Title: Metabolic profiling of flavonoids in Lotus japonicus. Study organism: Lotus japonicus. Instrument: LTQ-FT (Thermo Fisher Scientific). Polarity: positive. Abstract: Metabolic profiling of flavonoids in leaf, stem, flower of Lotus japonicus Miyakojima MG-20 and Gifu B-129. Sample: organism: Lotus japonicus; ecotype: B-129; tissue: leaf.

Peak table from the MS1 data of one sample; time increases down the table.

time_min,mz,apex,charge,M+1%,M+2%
31.33,870.3078,2.4e4,1,44,-
31.39,300.2029,2.0e4,-,-,-
31.44,556.2054,4.3e4,-,-,-
31.44,305.1583,3.0e4,-,-,-
31.44,451.1256,2.0e4,-,-,-
31.48,261.1319,3.0e4,-,-,-
31.50,250.2104,5.4e4,1,8,-
31.50,363.1567,2.5e4,-,-,-
31.50,768.3620,2.0e4,3,120,-
31.52,653.2689,7.8e4,1,30,-
31.52,670.2955,5.1e4,1,32,-
31.52,886.2674,3.9e4,1,43,-
31.52,675.2509,3.5e4,1,34,-
31.52,396.0983,3.1e4,-,-,-
31.52,378.0311,2.6e4,-,-,-
31.53,377.0431,9.0e4,-,-,-
31.53,557.2007,8.8e4,1,28,-
31.53,513.1305,2.2e4,-,-,-
31.55,540.1739,6.6e4,1,23,-
31.55,303.0331,2.9e4,-,-,-
31.56,378.1200,1.0e5,1,20,-
31.56,562.1560,7.1e4,1,27,-
31.56,295.2685,5.4e4,-,-,-
31.56,1118.7316,2.3e4,-,-,-
31.56,300.2029,2.1e4,-,-,-
31.59,261.1319,2.6e4,-,-,-
31.61,611.2907,2.2e4,-,-,-
31.62,573.2321,6.9e4,-,-,-
31.62,578.1875,6.7e4,1,26,-
31.62,284.2080,3.2e4,-,-,-
31.64,394.1513,9.1e4,1,19,-
31.65,932.3968,3.0e4,-,-,-
31.67,1035.3047,2.1e4,1,43,-
31.69,863.2270,7.1e4,1,41,13
31.72,252.2179,7.5e4,-,-,-
31.72,250.2104,4.8e4,-,-,-
31.72,261.1319,3.1e4,-,-,-
31.73,300.2029,2.0e4,-,-,-
31.75,499.2409,3.0e4,-,-,-
31.76,611.1640,6.4e4,1,29,-
31.78,434.2760,7.4e4,2,35,-
31.78,250.2104,5.0e4,-,-,-
31.78,271.1854,2.5e4,-,-,-
31.80,284.2079,3.1e4,-,-,-
31.83,261.1319,3.3e4,-,-,-
31.86,272.1924,7.4e4,-,-,-
31.90,252.2179,7.9e4,1,11,-
31.90,735.3701,4.9e4,-,-,-
31.90,419.2519,3.4e4,1,22,-
31.90,284.2079,3.2e4,-,-,-
31.92,821.2159,9.1e4,1,40,11
31.92,735.7711,3.2e4,-,-,-
31.92,735.1693,2.3e4,-,-,-
31.94,735.5709,4.7e4,-,-,-
31.94,439.6069,3.1e4,-,-,-
31.95,919.2129,3.1e4,-,-,-
31.95,918.9616,2.8e4,2,62,-
31.97,520.3353,6.4e4,1,22,-
31.97,389.2187,3.5e4,1,22,-
31.97,525.2908,3.4e4,1,22,-
31.99,548.3668,2.2e4,-,-,-
32.00,328.2343,2.4e4,-,-,-
32.01,557.2006,7.4e4,1,32,-
32.01,562.1560,5.5e4,1,27,-
32.01,540.1738,3.9e4,1,32,-
32.03,475.2196,9.5e4,1,21,-
32.03,378.1200,8.0e4,1,19,-
32.08,284.2079,3.0e4,-,-,-
32.11,295.2684,5.9e4,-,-,-
32.14,443.2996,3.3e4,-,-,-
32.15,284.2079,2.8e4,-,-,-
32.17,261.1319,2.9e4,1,28,-
32.17,857.2763,2.8e4,1,47,-
32.20,250.2104,5.0e4,-,-,-
32.23,363.1567,3.0e4,-,-,-
32.23,328.2343,2.5e4,-,-,-
32.25,864.2222,3.5e4,1,42,-
32.25,855.2606,2.9e4,1,44,-
32.27,272.1924,7.3e4,-,-,-
32.27,261.1319,3.1e4,-,-,-
32.27,376.0341,2.8e4,-,-,-
32.27,480.1708,2.2e4,-,-,-
32.28,593.1896,4.8e4,-,-,-
32.28,389.2187,4.0e4,1,17,-
32.30,252.2179,7.8e4,-,-,-
32.31,267.2370,3.3e4,-,-,-
32.33,670.2953,3.5e4,1,35,-
32.33,653.2687,2.4e4,1,39,-
32.34,1035.3048,6.2e4,1,54,21
32.34,675.2505,3.1e4,1,38,-
32.36,250.2104,4.9e4,-,-,-
32.36,741.2278,3.6e4,1,42,-
32.39,295.2684,5.1e4,-,-,-
32.40,378.0310,2.3e4,-,-,-
32.42,272.1924,8.2e4,-,-,-
32.42,267.2370,3.5e4,-,-,-
32.44,603.2429,2.3e4,-,-,-
32.47,424.1621,3.5e4,-,-,-
32.47,608.1982,2.2e4,-,-,-
32.49,896.2878,4.2e4,1,45,-
32.50,295.2684,5.5e4,-,-,-
32.52,284.2079,2.9e4,1,17,-
32.53,252.2179,7.4e4,-,-,-
32.53,886.3032,4.2e4,1,50,-
32.53,261.1319,3.4e4,-,-,-
32.55,843.2606,3.0e4,1,39,-
32.58,607.2053,7.2e4,1,33,5
32.58,642.2427,2.5e4,1,27,-
32.59,647.1980,2.4e4,-,-,-
32.62,550.2456,2.5e4,-,-,-
32.66,250.2104,5.1e4,-,-,-
32.69,623.2004,3.8e4,1,30,-
32.69,284.2079,2.8e4,-,-,-
32.71,922.2673,3.4e4,1,40,-
32.73,261.1319,2.9e4,-,-,-
32.73,271.1855,2.6e4,-,-,-
32.75,252.2179,7.3e4,-,-,-
32.75,857.2763,5.9e4,1,40,-
32.78,593.1896,7.9e4,1,29,-
32.78,376.0340,2.8e4,-,-,-
32.78,551.2150,2.2e4,-,-,-
32.80,610.2163,4.1e4,1,25,-
32.80,615.1717,2.9e4,1,35,-
32.80,305.1583,2.8e4,-,-,-
32.81,261.1319,3.3e4,-,-,-
32.86,272.1924,7.2e4,-,-,-
32.86,295.2684,5.4e4,-,-,-
32.89,267.2377,2.8e4,-,-,-
32.91,295.2685,5.5e4,1,13,-
32.91,271.1855,2.3e4,-,-,-
32.94,250.2104,4.8e4,1,12,-
32.95,284.2079,3.0e4,-,-,-
32.95,651.2530,2.0e4,-,-,-
32.95,668.2798,2.0e4,-,-,-
32.98,467.1182,4.6e4,1,24,-
33.00,462.1629,4.5e4,1,24,-
33.01,751.8730,4.9e4,-,-,-
33.01,300.2029,2.3e4,-,-,-
33.03,358.0881,4.4e4,2,33,-
33.03,751.6223,3.1e4,2,127,-
33.05,1189.3348,4.9e4,1,57,25
33.05,564.3621,3.9e4,1,24,-
33.05,378.0311,2.7e4,-,-,-
33.05,297.5820,2.4e4,-,-,-
33.06,297.5847,7.5e4,2,23,-
33.06,297.5857,6.0e4,2,28,-
33.06,614.1428,4.3e4,2,58,-
33.06,298.0868,2.0e4,-,-,-
33.08,626.1260,2.6e4,1,50,-
33.09,252.2180,7.2e4,-,-,-
33.09,752.3748,2.9e4,-,-,-
33.11,640.2272,2.1e4,-,-,-
33.11,506.3670,2.0e4,-,-,-
33.12,359.1717,4.9e4,1,22,-
33.12,623.2007,3.5e4,-,-,-
33.12,305.1583,2.9e4,-,-,-
33.12,300.2030,2.1e4,-,-,-
33.15,607.2056,8.3e4,1,29,-
33.15,378.0312,2.6e4,-,-,-
33.17,642.2431,3.0e4,1,29,-
33.19,647.1982,3.0e4,1,31,-
33.24,376.0342,3.2e4,1,28,87
33.24,878.4203,2.2e4,-,-,-
33.25,305.1584,3.2e4,-,-,-
33.26,550.2458,3.1e4,1,18,-
33.26,287.0708,2.9e4,-,-,-
33.28,852.0114,2.3e4,-,-,-
33.29,589.1948,8.1e4,1,30,-
33.29,261.1319,3.3e4,-,-,-
33.29,786.2865,2.5e4,-,-,-
33.29,271.1846,2.0e4,-,-,-
33.31,267.2370,3.6e4,-,-,-
33.33,252.2180,7.9e4,-,-,-
33.36,494.2620,3.8e4,1,25,-
33.36,477.2354,3.3e4,1,23,-
33.36,499.2174,3.1e4,1,29,-
33.36,823.0675,2.2e4,3,95,-
33.39,459.2246,3.2e4,-,-,-
33.40,469.3560,9.8e4,1,32,-
33.40,252.2180,8.7e4,-,-,-
33.40,593.1897,3.0e4,1,31,-
33.44,250.2104,5.8e4,-,-,-
33.44,378.0310,2.6e4,-,-,-
33.45,272.1930,7.4e4,-,-,-
33.45,328.2344,2.2e4,-,-,-
33.47,295.2685,6.4e4,-,-,-
33.47,284.2079,3.4e4,-,-,-
33.50,551.2728,5.7e4,1,24,-
33.52,772.3581,4.1e4,1,33,-
33.54,826.0041,5.3e4,-,-,-
33.54,811.9249,2.7e4,-,-,-
33.56,688.1700,7.3e4,-,-,-
33.56,825.2018,4.5e4,1,71,-
33.59,284.2080,3.8e4,-,-,-
33.61,825.6032,9.0e4,-,-,-
33.61,1125.6935,3.0e4,-,-,-
33.61,378.0312,2.9e4,-,-,-
33.61,687.8354,2.5e4,-,-,-
33.61,328.2345,2.4e4,-,-,-
33.62,825.4027,9.9e4,1,14,-
33.62,688.0028,5.1e4,3,98,-
33.62,688.5042,2.7e4,-,-,-
33.62,998.4931,2.4e4,2,92,-
33.64,252.2180,8.9e4,-,-,-
33.64,825.8038,7.1e4,-,-,-
33.64,666.4975,2.8e4,-,-,-
33.64,300.2030,2.4e4,-,-,-
33.65,665.9957,6.4e4,3,87,-
33.65,798.7934,5.9e4,1,64,-
33.65,869.2777,4.3e4,1,47,-
33.65,376.0343,3.2e4,-,-,-
33.65,998.7428,2.5e4,-,-,-
33.65,501.1895,2.0e4,-,-,-
33.67,798.9940,1.1e5,1,12,-
33.67,741.2287,7.9e4,1,36,-
33.67,799.5958,6.6e4,-,-,-
33.67,378.0314,2.8e4,-,-,-
33.68,799.3953,9.2e4,-,-,-
33.70,773.3878,2.7e4,-,-,-
33.70,826.3024,2.3e4,-,-,-
33.72,772.5858,8.5e4,-,-,-
33.72,250.2105,6.4e4,-,-,-
33.72,723.1402,2.0e4,-,-,-
33.73,772.9869,5.5e4,-,-,-
33.73,644.1561,3.6e4,-,-,-
33.73,665.8286,3.5e4,3,193,-
33.75,505.3637,6.6e4,-,-,-
33.75,770.3435,6.5e4,1,40,-
33.75,358.0882,5.0e4,2,47,-
33.75,773.1877,3.6e4,-,-,-
33.75,644.3235,2.9e4,-,-,-
33.75,550.2463,2.3e4,-,-,-
33.76,772.7863,8.5e4,-,-,-
33.76,261.1320,4.0e4,-,-,-
33.78,746.5782,2.0e4,-,-,-
33.79,358.0884,6.6e4,2,35,-
33.81,614.1437,1.1e5,2,56,-
33.81,911.7294,7.5e4,2,58,-
33.81,643.9888,3.5e4,2,50,-
33.84,618.1554,1.1e5,-,-,-
33.84,298.0869,8.7e4,-,-,-
33.85,911.2276,9.4e4,1,46,-
33.85,297.5823,7.2e4,2,39,-
33.85,622.1300,3.6e4,2,60,-
33.85,674.1357,2.2e4,-,-,-
33.87,772.3853,3.4e4,-,-,-
33.87,923.2106,2.2e4,2,70,-
33.87,615.1469,2.2e4,-,-,-
33.87,640.2281,2.0e4,-,-,-
33.88,626.1269,5.1e4,2,51,-
33.88,595.1893,5.1e4,-,-,-
33.88,595.1990,2.0e4,-,-,-
33.90,703.0902,2.0e4,-,-,-
33.95,813.2514,1.0e5,1,40,8
33.95,261.1320,4.2e4,-,-,-
33.96,746.3778,3.7e4,-,-,-
33.96,376.0344,3.2e4,-,-,-
33.96,835.2341,2.0e4,-,-,-
33.98,305.1584,2.6e4,-,-,-
33.99,746.1770,2.8e4,-,-,-
33.99,608.3892,2.4e4,1,28,-
33.99,766.9844,2.4e4,-,-,-
34.01,252.2180,8.2e4,-,-,-
34.01,261.1319,3.6e4,-,-,-
34.01,460.1472,2.8e4,-,-,-
34.04,250.2105,5.9e4,-,-,-
34.04,465.1027,2.1e4,-,-,-
34.07,766.7834,3.6e4,-,-,-
34.07,793.3924,2.7e4,-,-,-
34.08,610.2166,4.4e4,-,-,-
34.08,615.1720,2.7e4,1,43,-
34.10,593.1898,7.4e4,1,27,-
34.10,378.0313,3.0e4,-,-,-
34.12,295.0936,4.1e4,-,-,-
34.13,551.2728,3.7e4,1,28,-
34.13,766.5828,2.5e4,-,-,-
34.15,740.3744,3.4e4,-,-,-
34.16,295.2685,6.1e4,-,-,-
34.19,296.0969,5.4e4,-,-,-
34.21,321.1459,4.0e4,1,24,-
34.21,740.5750,2.0e4,-,-,-
34.23,871.2927,3.4e4,1,41,-
34.23,575.1790,3.1e4,-,-,-
34.25,295.2685,5.7e4,-,-,-
34.25,635.2372,2.0e4,-,-,-
34.27,740.1736,2.0e4,-,-,-
34.30,250.2104,5.2e4,-,-,-
34.30,297.5852,2.0e4,2,25,-
34.32,493.1939,2.7e4,-,-,-
34.32,845.2225,2.4e4,-,-,-
34.36,605.1897,3.1e4,1,33,-
34.36,710.8867,2.1e4,-,-,-
34.39,640.2273,3.1e4,-,-,-
34.39,475.2197,2.8e4,-,-,-
34.39,645.1827,2.4e4,-,-,-
34.41,623.2007,4.3e4,1,27,-
34.44,252.2180,8.7e4,-,-,-
34.44,272.1925,7.8e4,-,-,-
34.46,428.1684,2.4e4,-,-,-
34.47,411.1418,6.5e4,1,19,-
34.49,499.2071,2.1e4,1,35,-
34.50,250.2105,5.3e4,-,-,-
34.50,278.6080,2.8e4,-,-,-
34.50,522.2939,2.6e4,-,-,-
34.52,539.1496,9.0e4,1,22,55
34.52,543.1453,3.5e4,-,-,-
34.52,328.2344,2.6e4,-,-,-
34.53,975.4491,9.8e4,1,51,17
34.53,970.4938,8.4e4,1,46,14
34.53,953.4671,6.4e4,1,42,-
34.53,496.2092,5.2e4,2,39,-
34.53,531.1554,4.0e4,-,-,-
34.53,515.1917,2.5e4,-,-,-
34.53,1085.5168,2.1e4,1,74,-
34.53,258.0948,2.1e4,-,-,-
34.55,284.2080,3.1e4,-,-,-
34.56,1048.5373,2.6e4,2,83,-
34.56,278.6082,2.5e4,2,36,-
34.60,295.2686,6.0e4,-,-,-
34.60,305.1584,3.0e4,-,-,-
34.60,955.2560,2.8e4,-,-,-
34.63,378.0313,2.8e4,-,-,-
34.64,795.9958,2.9e4,-,-,-
34.66,295.2685,5.5e4,-,-,-
34.66,284.2079,3.0e4,-,-,-
34.67,250.2104,5.4e4,-,-,-
34.67,795.7948,2.5e4,-,-,-
34.67,1129.3135,2.2e4,1,55,-
34.69,587.1406,1.1e5,1,29,-
34.69,282.5796,4.2e4,2,18,-
34.69,343.0828,3.5e4,2,34,-
34.69,282.5809,3.4e4,2,22,-
34.70,446.1679,2.4e4,-,-,-
34.74,491.2148,5.7e4,-,-,-
34.74,261.1320,4.0e4,-,-,-
34.74,284.2080,2.8e4,-,-,-
34.74,640.8090,2.4e4,2,86,-
34.74,769.7872,2.2e4,-,-,-
34.75,250.2104,5.7e4,-,-,-
34.75,641.0602,2.9e4,2,44,-
34.75,769.5861,2.6e4,-,-,-
34.75,508.2416,2.1e4,-,-,-
34.77,903.2620,2.2e4,1,44,-
34.77,513.0491,2.1e4,-,-,-
34.81,473.2042,2.2e4,-,-,-
34.83,769.3857,2.5e4,-,-,-
34.85,611.1642,5.5e4,1,33,-
34.86,295.2685,5.7e4,-,-,-
34.87,252.2180,7.8e4,-,-,-
34.87,786.3077,2.5e4,-,-,-
34.89,566.2839,6.8e4,-,-,-
34.89,751.2699,2.9e4,-,-,-
34.91,571.2392,7.7e4,1,27,-
34.91,297.0977,4.3e4,-,-,-
34.91,593.1898,4.1e4,-,-,-
34.91,769.2809,4.1e4,1,33,-
34.91,411.2008,2.3e4,-,-,-
34.92,406.2454,2.5e4,-,-,-
34.92,791.2628,2.2e4,-,-,-
34.94,556.2630,8.7e4,-,-,-
34.94,252.2180,7.7e4,-,-,-
34.94,584.2945,3.5e4,-,-,-
34.95,521.2255,6.7e4,1,22,-
34.97,561.2184,9.1e4,1,25,-
34.97,319.0800,2.7e4,-,-,-
34.98,298.1011,8.1e4,-,-,-
34.98,279.0873,7.6e4,-,-,-
34.98,344.2295,2.6e4,-,-,-
34.98,557.2667,2.2e4,-,-,-
35.00,933.2719,3.4e4,1,61,-
35.00,911.2876,3.1e4,1,52,-
35.01,577.1585,2.7e4,-,-,-
35.06,655.2024,5.8e4,1,31,-
35.06,324.0580,2.3e4,-,-,-
35.08,336.5852,4.1e4,2,29,-
35.08,513.2570,3.9e4,-,-,-
35.08,370.6152,2.1e4,2,42,-
35.10,250.2104,5.1e4,-,-,-
35.10,763.2109,5.1e4,1,47,-
35.10,620.1500,4.7e4,2,55,-
35.10,772.1935,4.0e4,-,-,-
35.10,476.1011,4.0e4,2,51,-
35.10,344.2295,2.5e4,-,-,-
35.10,774.1927,2.4e4,-,-,-
35.11,624.1472,6.3e4,2,56,-
35.11,942.1951,2.9e4,-,-,-
35.11,761.7146,2.7e4,-,-,-
35.11,477.0996,2.6e4,2,48,-
35.11,328.0552,2.1e4,2,31,-
35.12,472.1038,3.5e4,-,-,-
35.12,625.1451,2.7e4,2,74,-
35.12,300.2030,2.4e4,-,-,-
35.14,284.2080,3.5e4,-,-,-
35.14,617.1486,2.8e4,-,-,-
35.15,319.0803,1.2e5,-,-,-
35.15,252.2180,8.2e4,-,-,-
35.15,316.0717,6.8e4,-,-,-
35.15,280.0909,3.2e4,-,-,-
35.17,464.6193,5.4e4,-,-,-
35.17,1003.3377,3.7e4,1,51,-
